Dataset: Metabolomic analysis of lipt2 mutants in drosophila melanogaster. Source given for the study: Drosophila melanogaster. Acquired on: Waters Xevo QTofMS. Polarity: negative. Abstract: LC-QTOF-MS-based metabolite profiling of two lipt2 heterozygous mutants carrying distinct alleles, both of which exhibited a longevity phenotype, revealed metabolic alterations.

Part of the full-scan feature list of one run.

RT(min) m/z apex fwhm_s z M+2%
16.70 373.011 1.4e2 4 - -
16.70 276.993 8.9e1 4 - -
16.70 537.020 6.6e1 2 - -
16.70 143.024 6.1e1 4 - -
16.70 358.997 5.4e1 4 - -
16.70 633.044 3.1e1 3 - -
16.71 455.011 6.2e1 4 - -
16.71 306.984 5.1e1 3 - -
16.71 485.007 3.6e1 2 - -
16.73 156.990 2.9e2 4 - -
16.73 142.977 9.7e1 2 - -
16.76 201.025 1.2e2 2 - -
16.76 187.010 5.5e1 4 - -
16.77 217.003 1.5e3 5 1 -
16.77 202.988 6.4e2 6 - -
16.77 346.964 8.4e1 4 - -
16.77 174.957 3.4e1 7 - -
16.77 359.016 2.8e1 4 - -
16.79 374.991 2.5e2 5 - -
16.79 188.972 1.9e2 6 - -
16.79 360.979 1.8e2 4 - -
16.79 389.967 6.1e1 6 - -
16.79 518.966 5.5e1 3 - -
16.79 314.985 1.6e1 6 - -
16.80 202.987 6.5e2 6 - -
16.80 532.986 5.2e1 6 - -
16.82 398.960 2.2e1 11 - -
16.82 400.967 1.5e1 5 - -
16.83 173.972 6.7e1 8 - -
16.84 231.980 2.8e2 9 1 -
16.84 217.964 1.5e2 4 - -
16.84 159.956 4.0e1 6 - -
16.84 384.943 1.8e1 4 - -
16.87 142.977 1.6e1 8 - -
16.89 156.930 2.1e1 5 - -
16.90 184.961 7.9e1 8 - -
16.90 241.976 2.8e1 6 - -
16.90 124.959 2.6e1 7 - -
16.90 342.868 1.9e1 6 - -
16.90 185.963 1.9e1 7 - -
16.90 110.943 1.9e1 8 - -
16.91 240.969 3.0e2 10 - -
16.91 242.967 1.9e2 8 1 66
16.91 226.956 7.6e1 10 - -
16.91 168.948 5.3e1 6 - -
16.91 370.902 3.4e1 4 - -
16.91 170.946 2.9e1 3 - -
16.91 188.970 2.7e1 19 - -
16.91 128.954 1.6e1 12 - -
16.93 182.964 1.3e2 8 - -
16.93 212.942 2.9e1 6 - -
16.93 172.942 2.3e1 8 - -
16.93 216.935 2.0e1 9 - -
16.94 228.954 4.9e1 7 - -
16.94 212.938 3.4e1 8 - -
16.97 156.989 2.9e1 6 - -
16.98 231.982 3.8e1 4 - -
17.03 112.985 3.1e1 10 - -
17.07 156.993 2.7e1 8 - -
17.11 142.972 1.8e1 5 - -
17.15 156.988 2.5e1 5 - -
17.30 156.988 2.1e1 5 - -
17.43 112.986 2.9e1 13 - -
17.54 127.003 5.1e1 6 - -
17.58 156.992 3.4e1 18 - -
17.67 142.975 1.8e1 15 - -
17.80 202.988 3.5e1 22 - -
17.85 118.918 2.3e1 2 - -
17.89 119.032 2.3e1 6 - -
17.95 156.991 4.3e1 25 - -
18.08 112.987 2.0e1 7 - -
18.15 142.975 1.7e1 18 - -
18.20 119.034 2.3e1 22 - -
18.27 217.003 7.9e1 33 - -
18.30 202.988 3.6e1 18 - -
18.35 240.967 1.6e1 6 - -
18.42 142.976 2.2e1 10 - -
18.51 118.919 1.9e1 24 - -
18.52 112.986 2.1e1 64 - -
18.58 240.971 1.7e1 4 - -
18.60 119.034 2.2e1 17 - -
18.69 119.038 2.4e1 17 - -
18.72 118.919 2.0e1 4 - -
18.74 156.990 4.6e1 48 - -
18.84 217.004 8.4e1 41 - -
18.90 202.988 2.9e1 34 - -
18.91 156.992 4.7e1 6 - -
19.06 156.990 4.3e1 40 - -
19.09 240.965 1.6e1 7 - -
19.16 217.003 8.3e1 23 - -
19.19 240.970 1.8e1 9 - -
19.30 202.988 3.5e1 13 - -
19.48 142.974 1.6e1 12 - -
19.55 142.978 1.6e1 18 - -
19.65 202.985 2.7e1 6 - -
19.70 217.002 8.2e1 25 - -
19.71 202.989 3.5e1 8 - -
19.74 119.034 2.4e1 27 - -
19.83 142.971 1.5e1 7 - -
